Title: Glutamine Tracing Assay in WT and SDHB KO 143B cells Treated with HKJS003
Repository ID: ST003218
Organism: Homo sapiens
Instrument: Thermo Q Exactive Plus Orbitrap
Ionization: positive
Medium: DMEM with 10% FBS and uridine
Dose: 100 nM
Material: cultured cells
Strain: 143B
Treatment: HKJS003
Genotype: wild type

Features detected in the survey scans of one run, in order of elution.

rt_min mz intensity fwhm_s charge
6.83 158.165 6.1e4 69 -
6.83 144.081 5.9e4 16 -
6.83 332.175 5.9e4 17 -
6.83 164.107 5.8e4 118 -
6.83 245.150 5.5e4 14 -
6.83 227.164 5.2e4 33 -
6.85 211.105 3.4e5 13 -
6.85 116.076 2.9e5 16 -
6.85 98.097 1.8e5 36 -
6.85 236.073 1.7e5 22 -
6.85 116.084 1.7e5 14 -
6.85 116.063 1.5e5 11 -
6.85 116.079 1.5e5 10 -
6.85 109.076 1.5e5 34 -
6.85 213.112 1.2e5 13 -
6.85 437.133 1.1e5 23 -
6.85 73.076 1.0e5 13 -
6.85 632.157 9.6e4 16 -
6.85 107.049 9.3e4 17 -
6.85 260.059 8.9e4 17 -
6.85 101.071 8.9e4 14 -
6.85 106.053 8.8e4 117 -
6.85 139.087 8.0e4 63 -
6.85 121.102 7.9e4 10 -
6.85 222.112 7.8e4 14 -
6.85 121.074 7.1e4 10 -
6.85 85.077 7.0e4 51 -
6.85 500.188 6.9e4 11 -
6.85 108.081 6.3e4 100 -
6.85 267.072 5.6e4 16 -
6.85 385.137 5.6e4 9 -
6.85 167.093 5.1e4 35 -
6.85 405.200 5.1e4 39 -
6.85 151.087 5.0e4 112 -
6.85 143.118 5.0e4 24 -
6.85 236.164 4.2e4 10 -
6.85 206.154 3.8e4 20 -
6.85 210.113 3.5e4 17 -
6.87 189.123 5.2e5 14 -
6.87 121.065 3.8e5 16 -
6.87 223.108 2.5e5 11 -
6.87 163.054 2.2e5 42 -
6.87 116.081 1.7e5 16 -
6.87 160.097 1.2e5 16 -
6.87 116.054 1.2e5 16 -
6.87 160.076 1.2e5 16 -
6.87 193.095 1.0e5 29 -
6.87 153.091 6.5e4 22 -
6.87 172.170 6.1e4 104 -
6.87 610.184 5.2e4 16 -
6.87 87.056 5.1e4 40 -
6.87 300.202 4.8e4 17 -
6.87 368.107 4.6e4 14 -
6.90 129.139 2.4e5 92 -
6.90 429.101 2.2e5 20 1
6.90 191.130 1.9e5 14 -
6.90 164.071 1.8e5 14 -
6.90 260.197 1.4e5 32 -
6.90 206.081 1.3e5 13 -
6.90 103.055 1.2e5 16 -
6.90 126.103 1.2e5 17 -
6.90 220.037 1.0e5 16 -
6.90 445.165 9.9e4 17 -
6.90 109.065 9.3e4 19 -
6.90 184.170 9.3e4 82 -
6.90 128.082 6.7e4 9 -
6.90 142.159 5.8e4 25 -
6.90 121.077 5.6e4 13 -
6.90 186.124 5.2e4 42 -
6.90 96.069 4.2e4 11 -
6.90 237.185 3.2e4 10 -
6.92 241.155 4.9e5 13 1
6.92 225.173 3.7e5 117 -
6.92 167.154 1.2e5 24 -
6.92 192.074 1.1e5 29 -
6.92 203.223 1.0e5 30 -
6.92 566.198 9.0e4 9 1
6.92 130.123 8.4e4 17 -
6.92 182.065 6.6e4 10 -
6.92 252.095 6.3e4 12 -
6.92 475.321 5.9e4 20 -
6.92 165.047 5.4e4 14 -
6.92 178.036 5.1e4 59 -
6.92 139.988 4.8e4 26 -
6.92 206.191 4.3e4 26 -
6.95 183.079 2.7e5 19 -
6.95 143.082 1.3e5 35 -
6.95 152.071 6.8e4 53 -
6.95 306.160 6.1e4 13 -
6.95 247.106 4.8e4 20 -
6.95 83.086 4.3e4 32 -
6.95 277.089 4.2e4 6 -
6.95 240.142 3.9e4 10 -
6.95 185.129 3.4e4 16 -
6.97 242.019 2.0e5 23 -
6.97 286.104 1.5e5 14 -
6.97 407.106 9.5e4 14 -
6.97 225.125 8.0e4 17 -
6.97 285.070 7.2e4 12 -
6.97 115.051 6.6e4 13 -
6.97 426.151 6.1e4 9 -
6.97 158.173 5.8e4 42 -
6.97 322.187 5.3e4 11 -
6.97 181.122 5.3e4 117 -
6.97 131.156 4.6e4 48 -
6.97 105.070 4.4e4 19 -
6.97 209.069 3.7e4 13 -
6.97 289.206 3.5e4 6 -
6.99 123.056 3.0e5 14 -
6.99 224.059 6.3e4 16 -
6.99 230.114 5.9e4 10 -
6.99 166.064 5.7e4 6 -
6.99 133.061 5.1e4 16 -
6.99 154.098 4.9e4 39 -
6.99 182.117 3.3e4 9 -
6.99 100.040 2.9e4 19 -
7.02 82.066 8.6e4 23 -
7.02 264.001 5.7e4 10 -
7.04 248.027 1.9e5 13 -
7.04 151.035 9.2e4 46 -
7.04 343.234 8.9e4 17 -
7.04 186.149 5.4e4 61 -
7.04 284.036 5.1e4 9 -
7.04 144.175 4.9e4 17 -
7.04 168.978 4.3e4 36 -
7.04 104.037 3.0e4 19 -
7.04 205.086 2.8e4 7 -
7.07 136.062 4.6e5 12 -
7.07 146.081 2.9e5 17 -
7.07 157.989 2.3e5 88 -
7.07 110.060 1.8e5 23 -
7.07 199.015 1.3e5 121 -
7.07 118.091 6.7e4 27 -
7.07 130.164 5.7e4 13 -
7.07 172.035 5.6e4 12 -
7.07 297.243 4.9e4 16 -
7.07 244.079 4.6e4 16 -
7.07 78.956 4.5e4 9 -
7.07 105.074 4.5e4 39 -
7.07 324.217 4.2e4 25 -
7.07 149.060 3.9e4 22 -
7.07 177.087 3.8e4 14 -
7.07 436.343 3.5e4 17 -
7.07 180.045 3.3e4 6 -
7.09 164.067 4.9e5 94 -
7.09 229.155 3.3e5 13 -
7.09 141.051 9.5e4 23 -
7.09 122.007 7.0e4 13 -
7.09 120.091 5.7e4 42 -
7.09 344.228 4.6e4 48 -
7.09 120.973 4.3e4 12 -
7.09 234.185 4.0e4 38 -
7.09 255.196 3.0e4 16 -
7.11 156.991 2.6e5 88 -
7.11 139.018 1.9e5 92 -
7.11 144.928 1.9e5 13 -
7.11 161.092 5.3e4 22 -
7.11 107.967 4.9e4 16 -
7.11 212.033 4.4e4 10 -
7.14 146.093 1.2e5 14 -
7.14 166.065 7.7e4 19 -
7.14 233.063 5.1e4 13 -
7.14 355.119 5.1e4 12 -
7.14 186.944 4.7e4 9 -
7.14 417.209 4.3e4 6 -
7.16 371.113 6.5e4 13 -
7.16 177.051 6.0e4 10 -
7.16 366.116 5.2e4 6 -
7.16 124.044 4.1e4 10 -
7.16 170.081 4.0e4 19 -
7.16 198.017 3.9e4 19 -
7.16 218.028 3.7e4 6 -
7.16 339.264 3.6e4 16 -
7.19 147.169 1.1e5 94 -
7.19 165.051 1.1e5 12 -
7.19 181.009 8.5e4 10 -
7.19 291.146 7.9e4 22 -
7.19 344.134 7.0e4 16 -
7.19 177.001 5.7e4 6 -
7.19 150.055 4.0e4 9 -
7.19 138.066 3.9e4 22 -
7.19 289.274 3.7e4 16 -
7.19 361.198 3.7e4 12 -
7.19 72.045 3.6e4 26 -
7.19 200.128 3.0e4 9 -
7.19 212.212 2.8e4 10 -
7.21 163.110 1.3e5 13 -
7.21 416.374 9.4e4 66 -
7.21 105.045 8.2e4 14 -
7.21 165.068 6.7e4 37 -
7.21 132.166 4.0e4 17 -
7.21 164.930 3.7e4 14 -
7.21 614.484 3.6e4 38 -
7.21 220.206 2.9e4 16 -
7.24 256.119 1.1e5 10 -
7.24 103.039 5.5e4 10 -
7.24 174.089 5.5e4 10 -
7.24 277.117 5.4e4 26 -
7.24 91.095 5.3e4 30 -
7.24 531.408 4.2e4 26 -
